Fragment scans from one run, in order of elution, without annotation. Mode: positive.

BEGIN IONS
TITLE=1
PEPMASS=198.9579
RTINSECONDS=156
138.952 100
158.959 64
121.954 62
157.919 41
169.953 41
162.933 36
192.987 29
111.899 24
END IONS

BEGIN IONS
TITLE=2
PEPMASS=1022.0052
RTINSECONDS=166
943.992 100
698.781 29
532.740 28
693.692 28
509.245 27
135.003 25
890.211 25
107.964 23
626.062 23
945.040 23
485.021 21
944.985 13
132.985 13
616.542 6
END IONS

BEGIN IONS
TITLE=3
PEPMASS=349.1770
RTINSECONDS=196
191.071 100
283.006 93
255.783 89
199.771 70
345.792 52
END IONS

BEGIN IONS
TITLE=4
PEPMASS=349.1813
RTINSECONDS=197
349.185 100
349.179 79
204.024 47
134.090 46
231.935 42
253.075 38
156.909 37
225.888 36
202.965 35
211.981 33
202.942 32
288.916 18
END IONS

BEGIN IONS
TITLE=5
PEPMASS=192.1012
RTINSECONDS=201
192.098 100
150.089 79
113.014 47
116.925 43
131.076 43
106.064 39
122.058 38
107.070 36
130.068 36
134.056 36
166.926 36
98.945 34
101.953 33
151.097 33
135.963 31
106.082 30
190.089 30
108.071 29
END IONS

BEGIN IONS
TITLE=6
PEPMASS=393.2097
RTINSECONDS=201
393.213 100
326.360 42
279.887 39
276.914 35
377.146 30
190.952 27
213.216 26
308.133 4
END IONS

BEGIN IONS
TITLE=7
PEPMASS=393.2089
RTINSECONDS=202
173.955 100
305.835 94
181.094 81
149.021 69
274.905 67
356.187 65
306.891 56
288.348 50
255.843 42
344.158 42
288.831 40
338.854 40
316.037 33
278.916 23
275.925 21
END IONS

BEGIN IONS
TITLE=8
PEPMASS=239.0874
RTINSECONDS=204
190.996 100
209.003 84
95.892 59
128.054 49
101.953 47
162.967 44
179.957 42
END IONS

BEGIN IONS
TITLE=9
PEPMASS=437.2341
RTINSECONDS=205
437.234 100
252.979 37
149.971 29
339.844 25
260.923 23
205.907 23
287.072 22
321.210 22
212.270 18
431.286 17
342.384 10
177.005 8
230.978 8
342.351 8
279.860 4
433.351 3
END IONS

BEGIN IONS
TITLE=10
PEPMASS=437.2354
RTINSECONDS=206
437.237 100
286.920 23
320.365 21
117.963 21
170.107 20
357.898 18
171.077 18
379.867 18
322.203 15
222.904 15
156.948 14
263.140 14
144.891 14
309.256 12
377.197 12
284.887 12
407.971 11
415.211 11
END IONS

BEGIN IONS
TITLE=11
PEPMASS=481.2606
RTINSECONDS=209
481.259 100
109.110 15
350.868 13
478.246 13
320.913 11
242.823 11
107.966 10
240.092 9
384.889 9
277.070 9
469.693 9
199.958 8
297.074 8
256.738 5
355.390 5
243.993 5
112.120 4
317.854 3
END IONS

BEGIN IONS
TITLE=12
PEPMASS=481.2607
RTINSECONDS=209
481.263 100
262.868 17
416.952 17
163.043 16
326.989 15
184.973 15
435.424 15
269.006 14
304.322 13
441.969 12
309.031 12
182.083 11
296.105 11
281.995 11
292.867 11
193.914 11
230.860 10
303.219 9
END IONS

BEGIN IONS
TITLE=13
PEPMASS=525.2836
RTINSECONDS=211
525.288 100
500.672 19
256.945 17
427.850 15
433.492 14
436.256 14
236.859 13
234.982 13
450.007 12
127.042 12
402.122 10
476.821 10
368.932 10
398.189 10
436.148 10
432.895 9
200.985 8
519.298 5
END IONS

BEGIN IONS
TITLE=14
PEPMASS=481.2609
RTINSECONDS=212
481.259 100
163.140 49
228.020 48
354.949 48
296.150 34
251.055 29
280.303 5
END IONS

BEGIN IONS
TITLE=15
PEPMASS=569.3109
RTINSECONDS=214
569.316 100
250.135 18
408.176 18
278.879 17
548.405 17
258.016 15
438.854 15
488.153 15
550.248 15
285.119 14
530.085 14
152.947 13
212.099 13
342.841 13
386.046 13
248.021 12
332.044 12
177.021 11
END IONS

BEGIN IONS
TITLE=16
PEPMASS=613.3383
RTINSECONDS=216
252.944 100
278.919 91
344.811 85
107.972 83
168.910 83
272.921 83
611.389 77
345.780 75
316.101 68
361.159 66
240.981 57
266.297 55
478.160 34
402.997 28
414.987 17
277.844 9
END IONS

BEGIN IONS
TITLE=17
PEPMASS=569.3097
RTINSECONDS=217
569.311 100
407.143 61
197.009 55
425.802 55
146.072 50
411.342 45
240.978 39
296.033 39
272.176 35
282.982 35
342.833 34
382.250 29
296.828 28
390.442 27
563.227 26
523.274 23
339.110 13
126.109 5
END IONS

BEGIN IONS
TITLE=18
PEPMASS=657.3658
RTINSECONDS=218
657.373 100
107.962 39
482.902 28
250.947 23
597.341 22
405.069 22
580.317 21
140.956 20
416.034 19
164.038 18
177.122 18
441.793 17
453.988 17
134.020 16
291.006 16
553.993 16
457.961 15
468.965 15
END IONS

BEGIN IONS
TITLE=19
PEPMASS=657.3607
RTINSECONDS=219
657.367 100
373.125 56
415.466 54
444.844 51
323.164 48
195.061 47
367.190 40
225.009 38
441.990 37
412.788 36
470.479 31
456.085 30
428.928 29
477.981 29
326.993 26
615.776 26
474.385 23
476.907 20
END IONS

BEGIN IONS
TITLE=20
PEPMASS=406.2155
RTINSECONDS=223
270.916 100
251.083 72
165.047 70
225.003 68
186.112 67
313.135 67
255.038 65
276.944 65
367.144 60
366.824 53
245.058 47
403.196 39
227.278 33
END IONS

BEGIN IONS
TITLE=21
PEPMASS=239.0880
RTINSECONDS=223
190.997 100
165.999 61
188.127 60
163.936 51
128.985 47
193.009 47
227.024 44
209.014 39
101.943 36
163.035 32
135.045 30
234.969 30
105.029 30
115.982 28
152.996 18
117.870 12
232.052 5
END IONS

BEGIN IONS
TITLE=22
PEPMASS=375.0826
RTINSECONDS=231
163.035 100
200.042 51
218.010 49
199.034 48
223.132 48
174.899 45
198.981 44
373.203 44
138.062 43
275.086 40
139.048 38
190.870 38
332.933 36
265.116 34
177.056 32
205.123 32
325.110 32
354.885 30
END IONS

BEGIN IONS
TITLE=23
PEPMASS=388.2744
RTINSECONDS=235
205.133 100
178.119 23
148.080 12
177.061 12
179.125 12
173.058 10
206.132 10
163.037 9
199.042 9
167.912 9
284.954 9
105.087 8
196.130 8
277.024 8
153.114 8
181.069 8
215.010 8
127.993 8
END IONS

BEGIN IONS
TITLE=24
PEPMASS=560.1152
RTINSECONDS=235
221.045 100
163.040 51
186.022 51
185.024 47
237.006 41
115.084 40
408.807 40
390.977 39
345.010 38
381.017 36
177.055 35
287.928 34
383.068 34
234.085 31
240.990 31
342.954 30
355.207 30
203.027 29
END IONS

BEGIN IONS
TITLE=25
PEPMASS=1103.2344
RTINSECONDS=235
383.073 100
203.021 43
199.034 41
381.048 35
706.584 35
193.023 34
427.044 34
758.912 34
405.053 32
573.905 32
241.095 30
749.134 30
858.848 30
639.888 29
716.507 28
837.926 28
399.051 27
852.031 27
END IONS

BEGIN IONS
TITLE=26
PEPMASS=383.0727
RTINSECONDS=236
205.129 100
178.123 26
183.145 24
290.898 21
103.116 21
268.037 20
208.066 19
363.196 19
359.258 18
211.083 18
292.952 17
323.232 16
163.040 16
195.013 12
209.035 12
164.949 10
206.127 5
295.187 5
END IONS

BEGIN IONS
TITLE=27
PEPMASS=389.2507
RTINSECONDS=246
389.254 100
205.135 75
180.823 47
206.138 43
193.042 42
286.886 41
310.881 41
303.115 40
149.022 37
308.678 35
136.925 34
215.925 33
221.103 33
219.820 29
387.224 29
248.946 14
231.268 9
END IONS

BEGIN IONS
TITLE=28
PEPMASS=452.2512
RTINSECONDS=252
218.116 100
222.075 22
160.074 16
219.123 13
160.114 7
175.059 7
114.892 6
174.060 6
215.914 5
149.060 5
191.115 5
199.841 5
202.087 5
203.099 5
159.060 5
163.094 5
205.104 5
190.093 5
END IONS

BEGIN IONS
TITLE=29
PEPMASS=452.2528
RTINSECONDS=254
218.118 100
216.104 17
177.087 16
222.074 14
160.076 12
133.061 11
190.095 11
189.087 11
237.026 9
119.098 8
189.107 8
205.106 8
147.077 7
131.083 7
188.107 7
166.854 7
103.051 6
191.136 6
END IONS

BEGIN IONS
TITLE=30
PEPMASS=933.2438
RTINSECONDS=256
477.119 100
479.117 40
478.120 24
480.121 13
END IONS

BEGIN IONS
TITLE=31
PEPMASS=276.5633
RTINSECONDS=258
237.029 100
194.012 94
265.056 83
202.010 75
167.990 57
256.056 54
146.089 53
243.027 51
209.928 49
136.983 48
247.053 47
267.054 47
160.073 46
174.094 46
193.028 46
195.960 46
236.996 46
119.064 45
END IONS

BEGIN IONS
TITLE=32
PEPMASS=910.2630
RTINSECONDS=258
455.135 100
457.133 47
191.119 47
456.142 43
265.026 40
453.163 26
237.029 24
458.125 21
477.124 20
239.025 19
238.034 15
479.121 15
297.366 9
432.025 8
254.075 8
301.682 7
459.150 7
574.969 7
END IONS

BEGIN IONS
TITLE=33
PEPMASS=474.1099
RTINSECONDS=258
474.115 100
265.060 39
352.089 24
339.003 23
342.108 23
380.322 23
256.053 22
247.040 21
173.066 20
443.431 18
256.158 17
135.960 17
268.060 16
286.074 16
363.196 16
156.047 15
176.005 15
215.069 15
END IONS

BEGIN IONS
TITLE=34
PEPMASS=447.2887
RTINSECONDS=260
155.962 100
214.019 79
367.140 72
265.051 62
133.026 59
307.166 53
209.009 50
189.094 47
266.082 45
221.852 42
429.109 42
263.912 40
388.125 28
302.367 22
132.089 21
352.877 18
END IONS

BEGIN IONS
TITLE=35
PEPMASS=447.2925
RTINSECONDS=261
447.297 100
199.076 24
284.161 21
133.029 19
158.015 19
191.114 19
302.935 19
179.906 18
332.156 16
261.019 15
387.114 12
437.757 12
272.024 8
END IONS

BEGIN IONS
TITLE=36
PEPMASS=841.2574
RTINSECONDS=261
477.120 100
479.116 40
478.121 33
480.125 8
556.056 5
END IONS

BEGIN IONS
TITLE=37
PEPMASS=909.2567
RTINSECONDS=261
455.137 100
237.030 38
191.117 29
457.136 24
456.143 23
265.026 18
192.118 9
239.027 7
238.037 6
477.115 6
458.139 5
479.128 5
266.029 4
END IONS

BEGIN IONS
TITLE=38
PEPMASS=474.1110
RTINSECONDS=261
474.111 100
342.101 39
265.050 32
237.032 22
256.052 18
460.102 18
287.010 17
247.045 16
320.073 16
343.079 15
430.748 15
108.853 14
343.109 14
184.043 14
393.436 14
266.058 13
380.050 13
147.067 12
END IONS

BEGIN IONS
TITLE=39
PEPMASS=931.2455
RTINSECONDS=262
477.121 100
479.118 29
478.124 25
480.121 7
END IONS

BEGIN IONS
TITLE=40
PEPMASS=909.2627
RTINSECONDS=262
455.139 100
237.029 35
457.137 35
191.119 32
456.144 29
265.026 16
477.114 8
458.140 8
239.028 7
478.119 5
238.034 5
END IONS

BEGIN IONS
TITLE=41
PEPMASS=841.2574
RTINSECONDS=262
477.119 100
479.117 39
478.122 24
480.121 11
END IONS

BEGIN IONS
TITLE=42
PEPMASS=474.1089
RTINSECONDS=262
265.054 100
474.108 76
266.060 50
256.052 43
257.047 27
366.108 26
245.002 26
371.823 25
275.056 24
317.124 24
142.016 22
171.006 22
191.123 22
342.096 22
247.042 21
248.058 21
335.112 21
358.045 21
END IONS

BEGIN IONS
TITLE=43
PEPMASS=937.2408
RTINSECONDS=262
479.118 100
477.121 58
478.125 44
480.119 41
481.124 7
END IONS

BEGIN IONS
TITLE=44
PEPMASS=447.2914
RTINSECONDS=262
447.295 100
387.144 57
254.003 39
176.074 34
156.032 33
178.016 31
305.132 29
241.055 25
273.079 25
160.070 24
259.074 24
292.887 24
438.003 19
327.378 10
240.108 8
END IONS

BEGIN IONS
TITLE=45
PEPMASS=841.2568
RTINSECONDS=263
477.120 100
479.119 44
478.123 30
480.119 14
END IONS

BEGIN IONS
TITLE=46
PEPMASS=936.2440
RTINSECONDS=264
477.117 100
479.117 69
478.117 54
480.130 33
320.325 21
379.954 20
515.024 20
387.325 19
625.664 19
387.136 19
256.776 18
205.136 18
135.003 17
522.955 17
512.038 17
399.019 16
489.234 16
209.003 15
END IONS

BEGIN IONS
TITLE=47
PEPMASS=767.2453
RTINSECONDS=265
403.109 100
404.113 67
387.133 29
405.113 27
290.050 20
489.230 20
369.772 19
488.842 15
402.469 15
488.908 15
556.065 15
710.908 15
355.323 14
358.994 14
460.153 14
311.194 14
407.210 14
432.845 13
END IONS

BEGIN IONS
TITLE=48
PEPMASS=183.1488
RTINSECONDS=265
155.060 100
119.953 37
169.075 12
101.943 11
END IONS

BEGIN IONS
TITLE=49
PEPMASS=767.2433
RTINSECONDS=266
403.106 100
404.105 24
405.103 19
369.249 16
404.180 14
400.113 14
269.218 14
387.143 14
668.944 13
239.159 12
341.118 12
370.849 12
586.842 12
525.566 12
307.826 12
385.854 12
535.970 12
552.968 12
END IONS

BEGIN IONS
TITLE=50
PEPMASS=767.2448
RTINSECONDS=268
403.108 100
387.135 68
405.103 49
404.114 38
265.100 35
388.129 32
128.956 29
358.911 26
654.073 26
314.295 25
409.100 25
133.068 24
509.187 24
401.160 24
322.759 23
538.078 23
156.946 23
691.000 22
END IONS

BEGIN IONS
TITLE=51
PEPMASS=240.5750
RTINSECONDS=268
133.027 100
144.051 35
171.074 35
132.994 33
182.059 33
238.002 31
229.097 30
156.014 28
98.971 28
223.135 26
194.075 26
154.074 22
234.076 22
140.000 20
118.067 19
233.018 19
END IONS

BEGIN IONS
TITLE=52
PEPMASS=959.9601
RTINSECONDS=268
387.125 100
762.766 35
388.150 28
484.202 28
388.117 24
426.093 24
453.746 23
455.142 23
525.780 23
612.137 23
553.805 22
485.105 21
762.936 21
858.556 21
932.138 21
517.774 21
940.989 20
434.789 19
END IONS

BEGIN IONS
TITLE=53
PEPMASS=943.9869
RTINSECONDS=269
387.138 100
800.106 33
405.145 28
287.962 27
293.998 23
579.559 22
353.940 21
818.645 21
317.010 20
403.104 20
443.078 20
551.073 20
330.815 18
451.129 18
775.045 18
896.839 18
384.990 18
387.180 18
END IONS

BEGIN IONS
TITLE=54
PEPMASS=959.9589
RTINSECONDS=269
387.127 100
388.128 68
522.563 43
515.069 41
389.145 39
429.423 36
384.912 35
439.111 34
893.528 34
714.744 32
850.201 32
549.966 30
531.950 29
709.041 26
865.790 26
488.094 25
835.381 25
337.297 25
END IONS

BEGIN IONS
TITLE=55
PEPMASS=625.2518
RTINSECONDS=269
387.132 100
388.138 61
277.975 27
355.113 25
389.133 24
133.032 23
467.104 23
231.222 21
263.094 20
163.114 19
261.109 19
483.156 18
488.776 17
409.116 17
262.111 17
607.001 16
261.064 15
621.012 15
END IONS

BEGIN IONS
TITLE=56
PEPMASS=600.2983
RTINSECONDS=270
387.131 100
388.128 38
359.113 33
480.050 24
239.029 23
133.033 22
218.039 19
452.466 18
225.077 17
256.301 17
265.025 17
202.047 16
256.062 16
475.196 16
264.931 16
380.011 16
289.081 15
343.186 14
END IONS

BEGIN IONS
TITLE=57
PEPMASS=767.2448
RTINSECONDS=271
403.107 100
404.107 20
405.101 17
387.132 11
406.112 10
402.965 6
159.170 5
133.027 5
388.231 4
399.150 4
344.870 4
201.021 4
END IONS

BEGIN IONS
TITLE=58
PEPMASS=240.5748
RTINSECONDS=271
133.028 100
134.032 59
121.991 48
128.985 34
120.036 34
188.004 34
132.101 32
158.012 32
110.021 32
145.078 32
154.037 32
194.972 32
144.080 30
174.026 30
130.063 30
117.059 29
132.041 29
134.943 28
END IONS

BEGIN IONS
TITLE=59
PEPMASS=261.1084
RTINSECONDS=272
161.058 100
133.029 90
176.084 68
121.993 63
140.003 52
174.022 48
175.073 43
132.085 37
105.033 37
142.068 32
95.021 30
141.052 30
97.993 28
238.016 28
131.085 27
191.081 27
223.025 27
199.008 26
END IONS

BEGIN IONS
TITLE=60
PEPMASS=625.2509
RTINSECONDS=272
387.134 100
261.114 50
388.128 29
265.200 28
164.079 27
317.003 27
223.938 24
250.144 24
338.875 24
372.003 23
464.887 23
238.045 22
395.888 22
263.103 22
309.147 21
349.926 21
389.133 21
264.164 20
END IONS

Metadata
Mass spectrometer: maXis
This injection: method: Bruker maXis qTOF, positive ESI, C18 reversed phase LC-MS/MS; run type: standard; material: natural product library compound MLS001140934
Title: NIH Natural Products Library
